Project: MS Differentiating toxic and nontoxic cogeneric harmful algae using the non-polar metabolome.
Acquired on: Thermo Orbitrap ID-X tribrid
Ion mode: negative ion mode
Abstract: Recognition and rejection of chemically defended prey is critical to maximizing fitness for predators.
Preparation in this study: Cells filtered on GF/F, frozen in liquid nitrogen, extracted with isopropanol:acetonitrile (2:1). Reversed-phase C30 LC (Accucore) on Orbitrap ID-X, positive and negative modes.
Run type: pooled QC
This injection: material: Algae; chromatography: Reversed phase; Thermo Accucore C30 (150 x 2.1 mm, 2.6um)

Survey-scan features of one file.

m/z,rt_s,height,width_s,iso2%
389.182,54,3.0e5,8,-
325.166,54,2.7e5,10,-
1009.705,54,2.7e5,3,-
439.234,54,2.7e5,9,-
227.129,54,2.7e5,8,-
459.260,54,2.4e5,13,-
531.282,54,2.1e5,10,-
489.271,54,1.9e5,9,-
585.291,54,1.9e5,10,-
569.260,54,1.9e5,8,-
375.202,54,1.7e5,8,-
389.174,54,1.6e5,6,-
363.194,54,1.6e5,9,-
603.302,54,1.5e5,8,-
447.188,54,1.5e5,5,-
509.253,54,1.4e5,7,-
311.187,55,5.7e5,12,-
371.207,55,5.2e5,10,-
285.171,55,4.6e5,9,-
725.354,55,4.1e5,6,-
441.213,55,4.1e5,8,-
229.145,55,4.0e5,8,-
315.181,55,3.6e5,9,-
475.219,55,3.3e5,9,-
445.245,55,3.2e5,10,-
709.359,55,3.2e5,6,-
501.235,55,3.2e5,8,-
513.272,55,3.1e5,10,-
499.256,55,3.1e5,10,-
723.339,55,3.0e5,14,-
461.240,55,3.0e5,7,-
367.212,55,2.8e5,12,-
431.229,55,2.8e5,11,-
215.129,55,2.6e5,6,-
741.349,55,2.5e5,8,-
559.276,55,2.5e5,8,-
269.140,55,2.4e5,9,-
439.198,55,2.4e5,10,-
539.288,55,2.3e5,7,-
455.193,55,2.3e5,10,-
491.243,55,2.1e5,9,-
555.281,55,2.0e5,10,-
253.145,55,1.9e5,9,-
751.340,55,1.9e5,4,-
263.129,55,1.8e5,12,-
695.465,55,1.7e5,11,-
499.219,55,1.6e5,8,-
431.171,55,1.6e5,7,-
569.296,55,1.6e5,11,-
469.208,55,1.6e5,4,-
416.201,55,1.6e5,5,-
169.087,55,1.6e5,8,-
443.229,55,5.2e5,10,-
241.145,55,4.2e5,8,-
327.181,55,3.8e5,10,-
385.166,55,3.7e5,7,-
529.267,55,2.9e5,8,-
501.271,55,2.9e5,10,-
301.166,55,2.9e5,9,-
541.267,55,2.5e5,9,-
497.276,55,2.4e5,12,-
441.177,55,2.2e5,9,-
587.307,55,2.1e5,8,-
405.205,55,1.8e5,6,-
533.253,55,1.5e5,6,-
383.153,55,1.4e5,8,-
657.349,55,1.1e5,14,-
350.126,56,7.3e5,7,-
174.956,56,7.1e5,20,-
357.192,56,6.0e5,9,-
385.223,56,5.1e5,13,-
383.207,56,3.9e5,10,-
415.234,56,3.8e5,13,-
487.256,56,3.4e5,12,-
587.270,56,3.3e5,8,-
425.218,56,2.8e5,18,-
589.286,56,2.7e5,12,-
545.298,56,2.2e5,9,-
483.261,56,2.2e5,15,-
467.229,56,2.2e5,10,-
525.272,56,2.0e5,8,-
453.213,56,2.0e5,8,-
409.223,56,1.7e5,13,-
189.008,56,1.5e5,11,-
561.291,56,1.4e5,8,-
447.260,56,1.4e5,5,-
509.277,56,1.2e5,7,-
341.197,56,5.9e5,13,-
413.218,56,4.5e5,11,-
571.275,56,3.9e5,10,-
429.250,56,3.8e5,28,-
397.223,56,3.6e5,12,-
457.245,56,3.6e5,12,-
1067.702,56,3.5e5,4,-
707.343,56,3.5e5,10,-
455.266,56,3.3e5,20,-
441.250,56,3.2e5,17,-
511.256,56,2.9e5,10,-
543.282,56,2.7e5,14,-
387.185,56,2.6e5,7,-
